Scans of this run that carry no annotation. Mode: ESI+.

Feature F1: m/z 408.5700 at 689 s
375.896 56
374.848 2
349.219 1
110.091 2
109.079 100
108.098 51
107.077 2

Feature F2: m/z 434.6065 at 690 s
135.137 1
134.133 100
133.127 2
116.101 3

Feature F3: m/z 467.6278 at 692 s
459.047 40
451.455 58
450.333 34
449.305 49
432.471 22
408.254 63
407.256 37
365.365 24
364.417 25
339.340 35
332.173 26
306.354 100
227.154 78
211.181 29

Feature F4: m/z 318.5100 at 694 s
286.308 4
258.122 10
230.275 7
206.207 4
198.214 7
158.159 5
144.096 4
138.100 4
127.929 4
124.069 5
122.123 4
112.109 14
106.114 6
95.110 100

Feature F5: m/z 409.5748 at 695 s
372.788 1
354.219 3
281.151 2
265.224 2
244.192 2
127.833 2
110.105 18
109.102 100
104.004 2

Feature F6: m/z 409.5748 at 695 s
348.675 1
110.076 15
109.076 100

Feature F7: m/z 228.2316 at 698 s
211.236 97
193.101 100
175.181 15
172.031 14
171.124 10
169.214 8
168.075 10
157.955 8
150.071 8
144.179 12
128.161 10
116.155 12
115.148 10
57.015 18

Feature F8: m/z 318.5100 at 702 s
303.245 48
300.986 38
299.207 87
282.333 28
278.765 28
272.755 100
260.291 57
211.157 33
175.197 74
159.167 94
124.116 59

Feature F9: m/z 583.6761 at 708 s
566.460 18
565.369 31
551.423 14
548.348 10
547.246 9
527.165 15
525.677 100
524.459 21
523.184 15
499.057 16
498.268 15
493.578 9
413.308 6
219.160 18

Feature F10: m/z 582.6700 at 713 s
565.443 36
564.392 22
527.206 20
526.167 100
525.357 25
524.543 89
523.606 56
522.289 14
509.819 13
494.303 15
434.344 15
311.232 13
298.109 10
223.996 13

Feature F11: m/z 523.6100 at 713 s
505.603 8
504.596 6
224.144 55
223.138 26
207.117 17
206.111 100
205.105 84
204.099 12
192.118 5
191.111 6
164.123 59
163.117 48
162.110 6
133.084 5

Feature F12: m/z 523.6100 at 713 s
505.590 22
504.583 17
503.594 2
492.237 3
491.547 100
490.585 31
224.109 41
223.138 22
207.096 4
206.092 20
205.098 15
204.047 3
164.078 4
163.091 4

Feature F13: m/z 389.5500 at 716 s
110.142 3
90.090 3
89.118 100

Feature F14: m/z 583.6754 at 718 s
567.509 79
566.626 23
560.437 6
549.418 5
527.493 6
526.568 43
525.440 100
500.217 9
499.030 10
491.924 6
371.199 15
341.680 5
313.195 8
219.280 8

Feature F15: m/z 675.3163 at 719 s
470.154 4
469.164 100

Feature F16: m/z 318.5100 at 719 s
276.208 4
265.263 7
263.204 11
244.193 5
175.225 14
144.174 11
135.152 9
128.126 4
126.158 4
111.114 80
106.018 10
100.027 4
95.123 100
94.108 9

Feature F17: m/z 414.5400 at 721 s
302.144 3
301.141 7
189.016 2
147.096 8
146.092 25
128.082 1
115.072 100
114.066 4
104.070 3

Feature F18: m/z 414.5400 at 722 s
302.202 5
301.163 6
147.109 3
146.074 6
115.061 100
114.075 5

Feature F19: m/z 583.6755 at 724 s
567.473 64
566.361 68
565.444 84
547.316 45
538.451 32
527.285 41
526.059 41
525.421 49
524.713 45
523.454 63
499.034 60
498.042 33
371.305 26
219.097 100

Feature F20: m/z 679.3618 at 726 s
663.321 8
662.542 100
661.550 30
653.189 26
623.467 29
621.410 20
619.615 12
609.278 19
594.307 16
589.540 6
567.489 17
493.479 24
401.230 7
358.945 29

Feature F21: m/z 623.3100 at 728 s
623.317 100
435.160 12
434.157 17
433.154 8
379.098 1
378.095 2
377.092 2
321.030 1
296.113 1
295.109 1
244.997 2
189.164 1
148.120 1
147.117 2

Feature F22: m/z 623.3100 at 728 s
567.282 96
566.336 38
511.231 34
510.239 25
454.218 8
435.172 62
434.201 100
433.206 56
378.124 12
377.202 11
352.270 8
335.286 7
280.144 8
272.239 7

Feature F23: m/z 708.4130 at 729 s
691.526 40
682.854 5
674.834 8
673.768 9
668.966 8
632.523 5
622.465 100
621.356 88
588.181 14
476.406 11
441.880 5
408.417 6
300.167 6
175.087 9

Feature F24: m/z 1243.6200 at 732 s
623.371 58
622.325 100
621.323 65
567.387 2
566.487 4
565.344 3
510.228 5
509.353 3
453.144 1
434.194 1

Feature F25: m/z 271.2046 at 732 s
271.206 21
229.251 1
215.165 100
213.176 3
201.097 2
197.241 1
187.190 3
173.163 2
159.102 45
157.062 1
131.147 1
121.162 7

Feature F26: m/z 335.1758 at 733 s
335.180 13
305.154 3
281.219 7
279.084 100
277.187 7
271.197 35
253.233 2
243.135 40
231.104 2
223.026 21
215.151 8
213.164 8
204.999 5
193.060 3

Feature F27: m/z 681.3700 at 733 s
672.939 2
663.492 2
662.657 2
639.341 14
625.355 11
622.364 100
621.424 28
609.449 2
576.504 3
569.180 2
566.298 3
475.258 5
421.385 2
373.089 1

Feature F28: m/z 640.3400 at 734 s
623.521 100
622.458 18
584.314 72
583.262 7
582.131 6
528.541 4
499.500 7
445.174 8
434.203 36
433.097 26
388.195 22
387.388 8
332.350 5
242.061 5

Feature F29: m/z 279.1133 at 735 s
261.179 4
225.098 3
223.015 100
221.146 3
215.102 36
213.110 2
205.015 45
199.192 3
197.167 2
193.105 3
187.092 6
167.012 3
159.126 6
148.934 5

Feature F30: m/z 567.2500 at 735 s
567.253 100
511.191 42
510.192 13
455.129 13
454.125 11
379.097 10
378.095 29
377.091 21
281.119 8
280.118 14
279.114 7
224.054 11
223.051 16
216.146 7

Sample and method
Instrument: LTQ Velos ETD
Method: LC-MS/MS lipidomics, positive mode
Run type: pooled QC
Dataset: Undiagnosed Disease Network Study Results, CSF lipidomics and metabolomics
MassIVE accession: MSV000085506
